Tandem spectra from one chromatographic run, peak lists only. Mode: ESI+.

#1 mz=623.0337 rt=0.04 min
331.952 = 12.2, 393.969 = 21.2, 413.975 = 13.1, 415.973 = 15.6, 455.989 = 20.2, 475.993 = 20.4, 477.989 = 36.8, 540.007 = 100.0, 558.018 = 36.7, 623.031 = 81.0

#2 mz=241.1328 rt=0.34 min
95.068 = 9.9, 109.083 = 35.7, 112.056 = 9.6, 124.089 = 100.0, 136.091 = 11.6, 160.087 = 9.3, 170.094 = 28.9, 178.104 = 22.2, 195.126 = 9.6, 196.103 = 20.3

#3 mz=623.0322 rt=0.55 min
331.948 = 15.1, 393.973 = 30.6, 413.976 = 17.6, 415.970 = 16.1, 455.982 = 18.8, 475.991 = 23.0, 477.989 = 39.5, 540.005 = 100.0, 558.020 = 35.9, 623.032 = 81.7

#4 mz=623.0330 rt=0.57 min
331.954 = 18.2, 393.971 = 22.6, 413.974 = 19.3, 415.972 = 15.1, 455.986 = 21.7, 475.992 = 26.6, 477.990 = 44.1, 540.005 = 100.0, 558.018 = 27.1, 623.031 = 87.0

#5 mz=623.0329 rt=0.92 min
331.953 = 12.5, 393.971 = 25.0, 413.979 = 15.0, 415.973 = 16.3, 455.988 = 23.7, 475.995 = 25.7, 477.989 = 43.4, 540.005 = 100.0, 558.017 = 33.0, 623.032 = 88.7

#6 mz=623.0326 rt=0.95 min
393.971 = 21.8, 413.978 = 14.0, 415.971 = 14.5, 455.987 = 20.2, 475.991 = 18.1, 477.988 = 37.5, 540.005 = 100.0, 541.008 = 11.6, 558.021 = 34.9, 623.034 = 85.6

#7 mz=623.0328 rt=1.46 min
331.953 = 11.7, 393.969 = 23.6, 413.977 = 16.9, 415.969 = 16.5, 455.988 = 25.1, 475.997 = 24.9, 477.989 = 40.6, 540.005 = 100.0, 558.017 = 33.9, 623.031 = 94.7

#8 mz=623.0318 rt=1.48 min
331.957 = 15.7, 393.968 = 19.7, 413.977 = 12.5, 415.972 = 14.0, 455.985 = 18.2, 475.993 = 24.0, 477.989 = 42.1, 540.006 = 93.7, 558.018 = 36.9, 623.032 = 100.0

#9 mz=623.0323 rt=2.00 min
393.971 = 19.3, 413.975 = 15.6, 415.974 = 12.3, 455.988 = 16.8, 475.992 = 28.0, 477.988 = 44.8, 540.005 = 97.7, 541.004 = 12.1, 558.017 = 31.5, 623.034 = 100.0

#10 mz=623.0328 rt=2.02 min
331.952 = 13.4, 393.970 = 22.9, 415.971 = 15.0, 455.987 = 22.5, 475.993 = 27.0, 477.988 = 41.8, 540.007 = 100.0, 541.010 = 14.2, 558.015 = 34.4, 623.033 = 94.8

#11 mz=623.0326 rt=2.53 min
331.952 = 14.6, 393.970 = 22.5, 413.978 = 16.1, 415.970 = 16.2, 455.984 = 21.2, 475.997 = 21.1, 477.989 = 42.5, 540.008 = 100.0, 558.018 = 35.2, 623.032 = 98.0

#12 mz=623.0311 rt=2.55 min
331.952 = 13.2, 393.974 = 17.1, 413.976 = 13.5, 415.969 = 15.6, 455.987 = 19.0, 475.994 = 24.2, 477.987 = 41.0, 540.005 = 100.0, 558.017 = 37.5, 623.031 = 92.5

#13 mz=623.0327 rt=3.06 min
331.955 = 17.6, 393.972 = 23.2, 413.975 = 16.7, 415.973 = 15.8, 455.988 = 22.0, 475.992 = 25.9, 477.987 = 41.2, 540.008 = 100.0, 558.013 = 34.4, 623.033 = 94.4

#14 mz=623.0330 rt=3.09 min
393.970 = 18.8, 413.977 = 15.4, 415.971 = 13.5, 455.988 = 24.5, 475.991 = 24.8, 477.991 = 35.4, 540.005 = 100.0, 541.009 = 12.3, 558.018 = 33.8, 623.031 = 92.4

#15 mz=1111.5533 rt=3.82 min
337.253 = 17.2, 460.249 = 10.3, 462.266 = 100.0, 463.272 = 28.8, 480.275 = 91.7, 481.281 = 32.3, 482.264 = 10.3, 498.289 = 32.1, 499.289 = 9.4, 516.298 = 23.0

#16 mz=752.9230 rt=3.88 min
323.236 = 42.1, 341.247 = 16.9, 448.251 = 100.0, 449.254 = 28.2, 466.261 = 89.0, 467.263 = 26.8, 484.272 = 73.3, 485.275 = 20.8, 502.282 = 66.5, 503.286 = 20.4

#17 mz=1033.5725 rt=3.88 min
448.250 = 59.1, 466.260 = 81.6, 467.264 = 25.2, 478.261 = 100.0, 479.264 = 32.3, 484.271 = 77.1, 496.272 = 38.3, 502.282 = 81.2, 503.284 = 23.1, 514.283 = 28.8

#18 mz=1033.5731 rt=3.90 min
448.251 = 46.3, 466.262 = 69.9, 467.264 = 22.1, 478.261 = 100.0, 479.265 = 31.9, 484.272 = 66.2, 485.275 = 20.3, 496.271 = 33.0, 502.281 = 62.9, 514.283 = 22.3

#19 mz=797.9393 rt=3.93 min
460.249 = 5.2, 478.261 = 100.0, 479.265 = 28.5, 480.262 = 8.3, 496.272 = 29.1, 497.274 = 9.7, 514.282 = 21.1, 515.286 = 7.7, 532.292 = 11.1, 533.295 = 3.2

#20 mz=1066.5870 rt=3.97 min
460.251 = 4.5, 478.261 = 100.0, 479.264 = 32.1, 480.262 = 10.0, 496.271 = 34.2, 497.274 = 11.4, 514.282 = 27.0, 515.285 = 8.5, 532.293 = 16.0, 533.294 = 5.1

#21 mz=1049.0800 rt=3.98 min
478.262 = 100.0, 479.263 = 34.9, 484.273 = 22.5, 496.272 = 74.1, 497.276 = 25.8, 502.283 = 54.2, 514.285 = 91.2, 515.288 = 30.6, 532.290 = 68.9, 533.297 = 21.9

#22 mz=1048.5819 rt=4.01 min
478.261 = 100.0, 479.265 = 29.2, 480.266 = 17.3, 496.271 = 61.0, 497.276 = 16.6, 502.281 = 38.3, 514.280 = 74.8, 515.287 = 25.0, 532.297 = 58.7, 533.297 = 18.2

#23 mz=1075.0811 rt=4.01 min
478.262 = 100.0, 479.266 = 29.5, 496.272 = 45.6, 514.280 = 64.3, 515.286 = 21.5, 532.292 = 63.0, 533.293 = 18.0, 554.277 = 65.4, 555.279 = 33.6, 1063.575 = 28.1

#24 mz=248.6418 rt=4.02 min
105.074 = 34.9, 126.026 = 100.0, 147.118 = 26.1, 157.103 = 33.1, 171.119 = 30.0, 173.139 = 26.1, 197.136 = 24.8, 199.148 = 51.5, 213.167 = 42.0, 225.162 = 41.7

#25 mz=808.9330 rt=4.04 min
335.240 = 6.8, 478.261 = 100.0, 479.267 = 29.0, 480.275 = 12.4, 496.273 = 13.8, 514.280 = 12.5, 532.296 = 9.4, 536.272 = 12.3, 554.268 = 35.7, 555.271 = 14.3

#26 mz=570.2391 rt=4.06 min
126.025 = 5.1, 148.003 = 6.9, 251.182 = 5.3, 253.192 = 5.3, 491.333 = 18.7, 492.334 = 5.9, 500.281 = 4.8, 552.228 = 11.4, 553.244 = 5.2, 570.243 = 100.0

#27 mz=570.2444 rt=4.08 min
157.104 = 5.1, 211.144 = 5.6, 277.191 = 5.4, 393.279 = 7.3, 473.330 = 5.6, 491.332 = 20.1, 492.335 = 5.1, 500.287 = 12.0, 552.227 = 13.5, 570.241 = 100.0

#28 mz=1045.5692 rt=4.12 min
460.244 = 8.8, 478.263 = 100.0, 479.270 = 25.3, 480.256 = 8.9, 496.272 = 42.7, 497.270 = 8.3, 498.285 = 8.6, 514.275 = 17.1, 532.291 = 8.4, 554.261 = 8.9

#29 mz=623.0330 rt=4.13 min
331.953 = 14.0, 393.970 = 25.0, 413.978 = 14.4, 415.971 = 15.8, 455.988 = 20.0, 475.995 = 24.5, 477.988 = 40.0, 540.007 = 100.0, 558.018 = 35.9, 623.032 = 96.3

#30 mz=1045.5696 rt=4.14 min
460.247 = 19.1, 462.268 = 23.0, 478.264 = 100.0, 479.268 = 30.8, 480.272 = 36.5, 481.277 = 11.6, 496.273 = 44.7, 498.285 = 14.2, 514.278 = 31.8, 536.267 = 13.7

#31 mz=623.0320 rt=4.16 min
331.956 = 15.1, 393.971 = 23.5, 413.975 = 15.8, 415.968 = 14.3, 455.987 = 17.5, 475.993 = 22.9, 477.988 = 38.4, 540.006 = 100.0, 558.018 = 31.0, 623.033 = 93.9

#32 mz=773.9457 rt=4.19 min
337.251 = 15.4, 338.255 = 4.7, 462.266 = 100.0, 463.270 = 30.8, 464.267 = 8.7, 480.276 = 48.3, 481.279 = 15.6, 498.287 = 29.4, 499.289 = 8.6, 516.298 = 10.3

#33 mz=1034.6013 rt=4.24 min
337.252 = 14.3, 462.266 = 100.0, 463.270 = 33.0, 464.269 = 9.9, 480.277 = 99.6, 481.280 = 32.6, 482.279 = 10.1, 498.287 = 37.8, 499.291 = 12.3, 516.297 = 15.2

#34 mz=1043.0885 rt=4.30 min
462.267 = 23.6, 480.276 = 100.0, 481.279 = 32.1, 482.278 = 13.5, 498.289 = 56.0, 499.293 = 17.3, 516.300 = 41.5, 517.301 = 13.0, 538.281 = 96.4, 539.284 = 28.2

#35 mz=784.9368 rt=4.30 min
462.268 = 31.4, 463.265 = 10.1, 480.276 = 100.0, 481.276 = 27.1, 482.281 = 11.5, 498.285 = 14.7, 502.260 = 12.9, 520.271 = 25.6, 538.279 = 86.0, 539.284 = 26.8

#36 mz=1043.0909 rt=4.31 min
462.268 = 20.0, 480.276 = 100.0, 481.279 = 31.9, 482.276 = 10.9, 498.289 = 43.7, 499.289 = 15.1, 516.298 = 43.6, 517.301 = 8.7, 538.279 = 88.9, 539.280 = 24.4

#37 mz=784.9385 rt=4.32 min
462.268 = 29.5, 480.275 = 100.0, 481.277 = 38.7, 482.281 = 12.7, 498.282 = 13.5, 502.264 = 11.1, 520.269 = 26.4, 521.267 = 10.6, 538.282 = 85.2, 539.283 = 35.2

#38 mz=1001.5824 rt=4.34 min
450.265 = 100.0, 451.269 = 29.6, 452.266 = 8.4, 468.276 = 45.6, 469.280 = 14.5, 480.277 = 39.7, 481.280 = 11.1, 486.286 = 45.9, 487.290 = 12.5, 516.298 = 9.7

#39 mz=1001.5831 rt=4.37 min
325.253 = 9.9, 450.266 = 100.0, 451.269 = 28.5, 468.275 = 42.7, 469.279 = 11.9, 480.276 = 58.6, 481.277 = 17.3, 486.288 = 44.0, 487.291 = 10.2, 516.297 = 13.9

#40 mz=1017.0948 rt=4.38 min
450.268 = 18.9, 468.281 = 17.8, 480.276 = 89.4, 481.281 = 27.5, 486.285 = 52.2, 487.287 = 18.3, 498.287 = 59.4, 499.292 = 20.7, 516.301 = 100.0, 517.301 = 30.7

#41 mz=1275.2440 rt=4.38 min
480.282 = 28.4, 486.287 = 35.4, 487.289 = 13.0, 498.283 = 19.6, 516.298 = 100.0, 517.301 = 32.4, 1001.583 = 15.6, 1002.599 = 14.1, 1031.599 = 17.2, 1032.607 = 12.9

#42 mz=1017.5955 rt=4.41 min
450.266 = 15.7, 480.275 = 89.1, 481.282 = 31.8, 486.288 = 34.4, 498.286 = 96.0, 499.289 = 32.0, 500.284 = 12.5, 516.299 = 100.0, 517.302 = 33.5, 518.305 = 12.6

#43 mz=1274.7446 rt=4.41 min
480.275 = 26.5, 486.285 = 28.5, 498.288 = 20.2, 516.225 = 11.0, 516.296 = 100.0, 517.309 = 28.0, 518.300 = 10.3, 1001.594 = 15.3, 1031.600 = 18.0, 1032.596 = 11.1

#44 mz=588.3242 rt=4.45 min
126.025 = 76.5, 152.003 = 9.9, 194.049 = 32.5, 199.156 = 7.9, 212.061 = 100.0, 213.064 = 11.8, 263.181 = 9.4, 323.233 = 45.5, 324.225 = 14.2, 341.237 = 26.7

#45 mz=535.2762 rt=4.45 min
148.006 = 25.7, 337.248 = 8.9, 462.263 = 11.4, 480.282 = 49.4, 481.281 = 14.7, 484.246 = 8.9, 502.260 = 100.0, 503.263 = 7.9, 518.224 = 7.1, 520.270 = 55.1

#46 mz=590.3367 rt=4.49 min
126.025 = 59.8, 199.145 = 24.6, 212.059 = 21.4, 213.166 = 15.5, 227.181 = 17.9, 253.194 = 15.9, 323.233 = 16.2, 536.302 = 100.0, 537.304 = 47.9, 538.303 = 22.9

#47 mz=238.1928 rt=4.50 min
124.055 = 25.3, 126.029 = 9.8, 126.071 = 32.6, 139.076 = 61.4, 140.080 = 18.2, 168.177 = 15.8, 169.175 = 7.1, 199.149 = 9.5, 210.195 = 11.2, 238.191 = 100.0

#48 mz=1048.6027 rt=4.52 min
462.260 = 14.1, 478.260 = 11.0, 480.279 = 100.0, 481.279 = 28.7, 482.284 = 9.3, 498.290 = 21.1, 516.300 = 31.6, 517.297 = 11.8, 520.281 = 9.4, 538.281 = 33.3

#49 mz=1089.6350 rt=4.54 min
500.284 = 30.9, 518.292 = 59.2, 519.295 = 18.9, 520.307 = 100.0, 521.310 = 30.8, 536.304 = 51.6, 538.317 = 50.6, 539.327 = 18.3, 556.328 = 29.5, 574.345 = 18.7

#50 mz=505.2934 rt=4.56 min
126.026 = 19.2, 144.103 = 21.9, 181.161 = 46.6, 199.173 = 34.8, 260.172 = 29.0, 283.189 = 100.0, 358.206 = 20.9, 502.317 = 64.1, 503.315 = 29.2, 505.292 = 93.9

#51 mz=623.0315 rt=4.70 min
393.970 = 21.5, 413.975 = 12.4, 415.971 = 16.1, 455.988 = 21.0, 475.996 = 25.2, 477.990 = 38.4, 540.006 = 100.0, 541.008 = 12.4, 558.018 = 35.1, 623.033 = 90.8

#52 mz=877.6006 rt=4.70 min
339.271 = 5.4, 464.282 = 100.0, 465.284 = 27.3, 466.280 = 8.2, 482.293 = 16.0, 483.296 = 4.4, 500.302 = 10.2, 501.298 = 3.9

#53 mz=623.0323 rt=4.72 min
393.969 = 22.3, 413.976 = 14.1, 415.973 = 13.6, 455.986 = 18.5, 475.993 = 22.8, 477.989 = 37.3, 540.006 = 100.0, 541.012 = 10.7, 558.017 = 31.5, 623.032 = 98.5

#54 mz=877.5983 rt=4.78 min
325.252 = 17.3, 342.280 = 53.0, 343.281 = 13.9, 360.287 = 37.4, 361.289 = 8.5, 378.299 = 30.2, 464.283 = 100.0, 465.287 = 29.2, 482.291 = 12.7, 500.300 = 10.2

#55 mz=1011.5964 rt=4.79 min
464.284 = 100.0, 465.288 = 35.2, 466.279 = 13.0, 482.295 = 48.6, 483.296 = 16.8, 500.303 = 97.0, 501.309 = 24.3, 522.286 = 84.6, 523.288 = 28.9, 524.278 = 12.3

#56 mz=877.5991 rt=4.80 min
325.254 = 10.6, 342.280 = 53.2, 343.284 = 15.4, 360.287 = 32.1, 361.295 = 9.4, 378.298 = 25.6, 464.281 = 100.0, 465.283 = 26.4, 482.293 = 10.0, 500.306 = 8.3

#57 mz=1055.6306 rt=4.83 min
464.281 = 37.5, 502.299 = 100.0, 503.298 = 30.8, 504.294 = 16.8, 520.309 = 43.4, 521.314 = 17.2, 522.286 = 41.7, 538.316 = 36.8, 539.312 = 14.7, 556.331 = 35.6

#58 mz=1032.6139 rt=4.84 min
339.271 = 3.3, 464.282 = 100.0, 465.285 = 30.0, 466.286 = 9.2, 482.292 = 25.3, 483.291 = 6.5, 500.231 = 3.8, 500.304 = 24.9, 501.297 = 6.4, 522.286 = 5.6

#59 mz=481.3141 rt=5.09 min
173.134 = 8.5, 193.124 = 8.3, 213.166 = 15.7, 281.222 = 15.6, 305.226 = 11.5, 323.237 = 46.7, 324.242 = 10.2, 341.246 = 100.0, 342.248 = 28.2, 359.261 = 11.3

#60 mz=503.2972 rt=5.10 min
126.028 = 17.3, 201.167 = 14.5, 215.182 = 20.0, 339.267 = 12.8, 381.317 = 20.3, 399.252 = 41.8, 400.250 = 20.8, 417.263 = 47.3, 464.279 = 13.3, 503.298 = 100.0

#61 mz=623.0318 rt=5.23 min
331.957 = 14.8, 393.968 = 22.6, 413.978 = 19.0, 415.971 = 14.1, 455.988 = 25.0, 475.994 = 28.7, 477.987 = 39.6, 540.005 = 100.0, 558.015 = 33.0, 623.032 = 94.7

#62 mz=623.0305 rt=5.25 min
393.970 = 24.1, 413.975 = 16.2, 415.970 = 14.2, 455.984 = 22.8, 475.996 = 20.3, 477.989 = 39.8, 540.006 = 100.0, 541.007 = 13.0, 558.018 = 38.4, 623.034 = 80.6

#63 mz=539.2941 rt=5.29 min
148.006 = 34.2, 202.020 = 6.1, 395.268 = 6.6, 439.311 = 7.2, 441.332 = 100.0, 442.325 = 20.9, 459.330 = 15.8, 460.331 = 7.7, 502.259 = 14.0, 503.263 = 8.8

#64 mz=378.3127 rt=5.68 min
114.042 = 6.0, 114.070 = 100.0, 183.099 = 5.9, 189.134 = 5.7, 260.205 = 7.1, 281.230 = 5.5, 360.293 = 19.8, 378.311 = 23.1

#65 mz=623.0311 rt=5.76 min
331.953 = 14.7, 393.969 = 25.2, 413.972 = 11.0, 415.969 = 16.2, 455.983 = 21.3, 475.998 = 21.8, 477.989 = 45.9, 540.005 = 100.0, 558.015 = 29.8, 623.030 = 79.8

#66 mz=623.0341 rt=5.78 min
351.961 = 14.4, 393.966 = 24.7, 413.977 = 11.4, 415.973 = 15.7, 455.985 = 16.4, 475.993 = 19.6, 477.988 = 33.4, 540.007 = 100.0, 558.018 = 28.9, 623.030 = 91.7

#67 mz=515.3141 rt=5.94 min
104.111 = 29.8, 146.986 = 13.5, 184.073 = 3.5, 313.272 = 19.8, 459.246 = 100.0, 460.250 = 8.9, 480.274 = 3.2

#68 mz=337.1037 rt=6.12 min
96.092 = 5.8, 124.052 = 13.8, 126.072 = 55.9, 127.072 = 6.9, 139.030 = 8.3, 139.078 = 100.0, 140.086 = 12.0, 266.227 = 6.4, 266.286 = 40.6, 308.312 = 20.8

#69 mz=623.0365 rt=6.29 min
331.955 = 14.8, 393.970 = 22.7, 413.979 = 16.6, 415.969 = 15.3, 455.984 = 22.5, 475.993 = 20.4, 477.988 = 40.5, 540.002 = 89.2, 558.019 = 32.1, 623.030 = 100.0

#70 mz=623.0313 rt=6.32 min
351.964 = 10.9, 393.969 = 22.8, 413.977 = 17.2, 415.971 = 18.0, 455.986 = 23.8, 475.995 = 24.8, 477.987 = 38.7, 540.006 = 100.0, 558.016 = 31.0, 623.031 = 90.4

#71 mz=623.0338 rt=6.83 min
331.953 = 14.7, 393.968 = 20.5, 413.977 = 12.5, 415.968 = 18.6, 455.984 = 20.7, 475.991 = 22.4, 477.989 = 39.8, 540.004 = 100.0, 558.019 = 31.0, 623.033 = 91.6

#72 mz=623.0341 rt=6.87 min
331.954 = 15.3, 393.971 = 28.3, 413.977 = 13.8, 415.967 = 17.0, 455.987 = 30.0, 475.995 = 21.8, 477.987 = 45.9, 540.003 = 99.9, 558.019 = 37.1, 623.032 = 100.0

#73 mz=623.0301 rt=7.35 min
351.960 = 10.7, 393.963 = 20.1, 413.975 = 16.7, 415.973 = 12.8, 455.992 = 16.2, 475.991 = 26.1, 477.988 = 32.0, 540.007 = 100.0, 558.017 = 29.8, 623.028 = 73.4

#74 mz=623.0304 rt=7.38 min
331.956 = 16.3, 351.960 = 15.9, 393.970 = 23.6, 415.974 = 18.2, 455.987 = 23.6, 475.992 = 22.4, 477.989 = 42.9, 540.007 = 100.0, 558.020 = 41.1, 623.032 = 76.9

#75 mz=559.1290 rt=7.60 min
225.049 = 4.2, 226.042 = 2.2, 227.046 = 2.2, 285.007 = 1.6, 287.008 = 2.9, 300.069 = 1.7, 301.051 = 2.4, 357.065 = 4.4, 358.062 = 1.8, 559.129 = 100.0

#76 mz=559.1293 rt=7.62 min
223.065 = 2.2, 225.050 = 3.0, 226.046 = 2.8, 227.041 = 2.4, 285.009 = 1.6, 287.002 = 1.8, 299.060 = 1.8, 301.059 = 3.2, 357.070 = 2.6, 559.130 = 100.0

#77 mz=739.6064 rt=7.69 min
184.015 = 4.3, 184.075 = 100.0, 185.080 = 25.9, 186.079 = 10.6, 299.070 = 4.1, 381.273 = 10.6, 381.302 = 9.0, 382.289 = 7.1, 542.484 = 4.0, 736.561 = 5.1

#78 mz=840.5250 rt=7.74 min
146.984 = 33.3, 184.076 = 100.0, 185.074 = 9.0, 577.520 = 15.8, 578.531 = 10.2, 599.489 = 8.9, 723.477 = 10.5, 723.544 = 8.7, 725.544 = 7.8, 782.580 = 8.9

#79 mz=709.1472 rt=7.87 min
184.077 = 100.0, 185.080 = 19.9, 186.077 = 15.5, 227.044 = 5.4, 318.901 = 7.1, 498.557 = 5.5, 544.108 = 5.9, 674.309 = 6.1, 707.145 = 5.6, 709.146 = 30.3

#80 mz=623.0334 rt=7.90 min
331.943 = 11.5, 393.971 = 26.5, 413.977 = 14.1, 415.968 = 21.7, 455.984 = 29.0, 475.999 = 26.8, 477.988 = 48.1, 540.009 = 94.4, 558.018 = 38.2, 623.036 = 100.0

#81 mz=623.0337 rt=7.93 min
393.971 = 34.5, 413.980 = 19.1, 415.970 = 17.9, 455.985 = 22.8, 475.967 = 22.6, 475.998 = 31.9, 477.986 = 41.1, 540.006 = 97.2, 558.017 = 44.0, 623.035 = 100.0

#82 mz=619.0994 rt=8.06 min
184.073 = 38.2, 393.965 = 29.7, 413.976 = 13.7, 415.969 = 22.8, 455.983 = 19.3, 475.996 = 20.5, 477.992 = 35.3, 540.005 = 89.3, 558.024 = 34.1, 619.095 = 100.0

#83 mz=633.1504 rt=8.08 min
225.041 = 1.2, 225.062 = 1.0, 264.271 = 1.8, 287.006 = 1.3, 299.061 = 2.1, 300.062 = 0.9, 355.068 = 1.9, 356.052 = 1.5, 357.065 = 2.4, 633.149 = 100.0

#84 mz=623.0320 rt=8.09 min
184.074 = 18.5, 393.965 = 20.8, 415.970 = 11.8, 455.989 = 17.9, 475.994 = 18.7, 477.988 = 35.0, 540.007 = 100.0, 541.011 = 15.9, 558.022 = 31.2, 623.032 = 77.5

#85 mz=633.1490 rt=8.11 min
223.067 = 1.7, 225.047 = 1.9, 285.009 = 1.2, 299.060 = 1.8, 300.060 = 1.3, 301.060 = 1.7, 355.069 = 1.6, 356.073 = 1.1, 357.071 = 2.5, 633.149 = 100.0

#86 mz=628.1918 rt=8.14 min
223.066 = 90.3, 224.068 = 27.1, 225.045 = 66.3, 285.013 = 56.2, 299.060 = 100.0, 300.061 = 30.8, 355.069 = 98.9, 356.070 = 52.6, 357.067 = 45.4, 359.026 = 55.4

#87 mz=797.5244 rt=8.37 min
146.984 = 8.4, 184.076 = 100.0, 185.080 = 6.0, 195.004 = 13.6, 339.288 = 5.3, 441.241 = 7.1, 459.249 = 21.3, 460.252 = 11.2, 461.248 = 4.9, 797.536 = 7.2

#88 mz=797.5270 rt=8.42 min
146.988 = 6.0, 184.038 = 8.9, 184.075 = 100.0, 195.001 = 8.9, 339.282 = 11.4, 340.290 = 5.8, 441.197 = 3.9, 459.185 = 3.8, 459.249 = 32.5, 797.539 = 9.6

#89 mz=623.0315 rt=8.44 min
331.954 = 13.9, 393.974 = 25.6, 413.989 = 9.6, 455.982 = 25.0, 475.987 = 17.6, 477.986 = 32.2, 540.002 = 100.0, 541.011 = 13.6, 558.018 = 37.7, 623.033 = 80.2

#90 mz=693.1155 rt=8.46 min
125.002 = 2.9, 184.029 = 3.2, 184.076 = 59.2, 184.887 = 3.1, 185.077 = 3.6, 186.083 = 4.8, 216.920 = 2.6, 226.932 = 2.3, 226.956 = 2.8, 693.116 = 100.0

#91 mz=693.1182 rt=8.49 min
125.003 = 5.7, 184.075 = 100.0, 185.078 = 14.8, 226.954 = 5.3, 693.119 = 49.3

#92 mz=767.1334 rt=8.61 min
164.006 = 5.2, 184.076 = 53.1, 186.078 = 5.0, 195.004 = 7.3, 623.499 = 7.3, 707.173 = 18.7, 708.185 = 5.5, 709.185 = 7.1, 765.534 = 4.9, 767.133 = 100.0

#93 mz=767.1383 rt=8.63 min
120.970 = 6.5, 146.988 = 9.2, 164.011 = 7.0, 184.074 = 66.4, 195.004 = 14.6, 226.956 = 6.6, 707.175 = 7.8, 708.167 = 7.5, 709.183 = 7.8, 767.142 = 100.0

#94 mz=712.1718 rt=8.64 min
146.988 = 3.4, 528.475 = 10.3, 529.471 = 5.1, 652.467 = 4.1, 708.171 = 7.6, 709.171 = 100.0, 710.012 = 3.6, 710.165 = 50.7, 712.168 = 10.2

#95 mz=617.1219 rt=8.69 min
223.069 = 4.3, 227.045 = 3.2, 264.274 = 2.5, 299.058 = 4.3, 301.056 = 3.3, 302.053 = 2.7, 356.076 = 3.2, 357.070 = 4.1, 540.009 = 2.7, 617.122 = 100.0

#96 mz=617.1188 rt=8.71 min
223.069 = 2.7, 225.032 = 2.5, 227.042 = 2.2, 299.067 = 2.7, 300.066 = 3.6, 301.064 = 5.0, 302.058 = 1.8, 357.056 = 2.8, 540.022 = 1.5, 617.117 = 100.0

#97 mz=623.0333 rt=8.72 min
331.956 = 15.8, 393.972 = 24.2, 475.986 = 25.3, 477.990 = 41.2, 540.005 = 100.0, 557.993 = 17.5, 558.029 = 17.3, 620.118 = 41.2, 621.118 = 40.2, 623.032 = 77.5

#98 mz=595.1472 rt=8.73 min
223.061 = 37.2, 225.043 = 47.6, 281.058 = 16.5, 285.007 = 44.6, 299.061 = 100.0, 300.066 = 15.2, 301.056 = 14.3, 303.017 = 14.7, 355.073 = 36.7, 356.060 = 13.0

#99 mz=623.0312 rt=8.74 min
331.948 = 21.7, 393.968 = 17.5, 415.968 = 17.9, 455.978 = 35.3, 475.984 = 24.6, 477.992 = 38.8, 540.003 = 90.3, 558.019 = 46.7, 620.116 = 17.7, 623.032 = 100.0

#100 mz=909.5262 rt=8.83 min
120.967 = 6.2, 146.983 = 7.3, 226.954 = 11.5, 283.019 = 100.0, 284.030 = 10.8, 289.986 = 6.7, 305.949 = 7.2, 305.979 = 30.1, 649.526 = 7.0, 650.530 = 6.4

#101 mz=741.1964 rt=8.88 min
167.058 = 47.3, 225.044 = 19.2, 239.095 = 32.3, 299.061 = 100.0, 300.061 = 25.3, 344.975 = 17.0, 355.068 = 13.8, 359.027 = 50.0, 360.028 = 14.9, 415.034 = 18.7

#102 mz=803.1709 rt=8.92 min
184.076 = 48.7, 285.035 = 14.6, 359.053 = 51.7, 467.100 = 68.0, 468.101 = 41.1, 469.090 = 17.0, 541.122 = 100.0, 542.118 = 38.7, 543.118 = 38.8, 544.118 = 15.3

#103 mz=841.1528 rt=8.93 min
184.078 = 8.2, 226.950 = 6.5, 359.014 = 4.7, 781.192 = 19.0, 782.100 = 5.2, 782.198 = 20.5, 783.176 = 15.0, 784.165 = 5.0, 784.207 = 6.4, 841.156 = 100.0

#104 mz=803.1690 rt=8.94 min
184.074 = 100.0, 226.952 = 22.2, 285.031 = 27.5, 359.054 = 60.5, 467.094 = 65.1, 468.106 = 32.9, 541.117 = 78.9, 542.103 = 22.6, 542.123 = 25.5, 543.130 = 15.7

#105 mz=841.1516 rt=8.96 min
146.984 = 3.6, 184.078 = 9.9, 226.955 = 8.9, 723.494 = 4.1, 781.178 = 14.3, 782.173 = 7.3, 783.192 = 13.1, 784.164 = 5.2, 784.201 = 4.0, 841.155 = 100.0

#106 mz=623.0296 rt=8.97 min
393.954 = 14.2, 413.973 = 17.5, 455.982 = 26.3, 475.989 = 25.2, 477.990 = 53.7, 539.928 = 14.3, 540.006 = 100.0, 541.000 = 14.1, 558.013 = 40.3, 623.033 = 94.6

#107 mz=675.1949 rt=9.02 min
167.053 = 4.3, 184.074 = 6.1, 184.885 = 4.8, 200.954 = 9.1, 226.954 = 5.4, 270.982 = 9.7, 300.058 = 4.3, 355.060 = 5.8, 356.068 = 4.6, 675.200 = 100.0

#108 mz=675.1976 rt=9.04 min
184.079 = 13.5, 200.954 = 12.9, 285.011 = 4.1, 286.011 = 6.6, 299.061 = 6.8, 301.052 = 4.6, 355.077 = 4.4, 356.056 = 4.5, 357.067 = 15.2, 675.197 = 100.0

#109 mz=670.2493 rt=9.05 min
223.068 = 45.7, 225.043 = 41.8, 227.035 = 17.6, 285.007 = 56.7, 286.012 = 19.0, 299.065 = 100.0, 303.017 = 23.7, 355.067 = 85.8, 356.062 = 43.8, 359.024 = 28.4

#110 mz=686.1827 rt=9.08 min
223.066 = 74.7, 224.066 = 17.5, 225.045 = 40.9, 285.008 = 22.6, 299.062 = 100.0, 300.060 = 19.8, 355.071 = 83.3, 356.068 = 23.2, 357.070 = 14.3, 359.030 = 26.5

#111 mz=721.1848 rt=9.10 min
184.076 = 9.1, 216.923 = 3.7, 237.083 = 3.5, 238.070 = 2.0, 285.001 = 2.4, 299.071 = 3.1, 357.049 = 2.3, 359.037 = 2.9, 361.026 = 3.2, 721.185 = 100.0

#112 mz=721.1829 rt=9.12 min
184.077 = 15.1, 184.895 = 10.4, 226.949 = 10.3, 243.940 = 5.5, 252.879 = 7.8, 284.817 = 5.0, 300.063 = 5.5, 360.024 = 5.2, 378.826 = 4.9, 721.188 = 100.0

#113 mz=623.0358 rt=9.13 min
216.926 = 33.5, 226.954 = 24.6, 393.971 = 24.5, 455.985 = 30.4, 476.000 = 46.6, 477.980 = 45.0, 540.005 = 89.7, 541.000 = 20.5, 558.021 = 47.1, 623.027 = 100.0

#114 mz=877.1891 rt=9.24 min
359.056 = 34.8, 360.058 = 10.1, 433.074 = 34.1, 434.073 = 10.3, 467.103 = 36.6, 468.100 = 14.8, 541.120 = 100.0, 542.122 = 42.5, 543.120 = 31.5, 615.141 = 10.9

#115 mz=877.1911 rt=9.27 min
359.053 = 31.9, 360.058 = 16.2, 433.078 = 24.9, 467.099 = 48.0, 468.102 = 13.5, 469.106 = 12.9, 541.122 = 100.0, 542.122 = 58.7, 543.122 = 26.7, 615.144 = 11.7

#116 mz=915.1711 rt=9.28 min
167.060 = 3.6, 226.960 = 4.3, 417.048 = 4.1, 855.206 = 23.8, 856.208 = 23.3, 857.208 = 22.4, 858.159 = 7.6, 858.211 = 11.7, 859.205 = 7.8, 915.175 = 100.0

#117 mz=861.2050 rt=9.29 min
226.953 = 3.1, 857.053 = 3.8, 857.204 = 73.6, 858.206 = 100.0, 859.032 = 3.7, 859.211 = 82.1, 861.205 = 10.7

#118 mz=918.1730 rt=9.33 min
216.927 = 18.1, 226.948 = 24.9, 782.570 = 9.4, 856.215 = 12.4, 857.209 = 12.5, 858.209 = 9.2, 915.185 = 95.7, 916.014 = 7.7, 916.175 = 100.0, 918.172 = 66.0

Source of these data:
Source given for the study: animalia
MS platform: maXis
Preparation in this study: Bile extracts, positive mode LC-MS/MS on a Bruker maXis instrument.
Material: bile
Method: positive mode LC-MS/MS, maXis
Title: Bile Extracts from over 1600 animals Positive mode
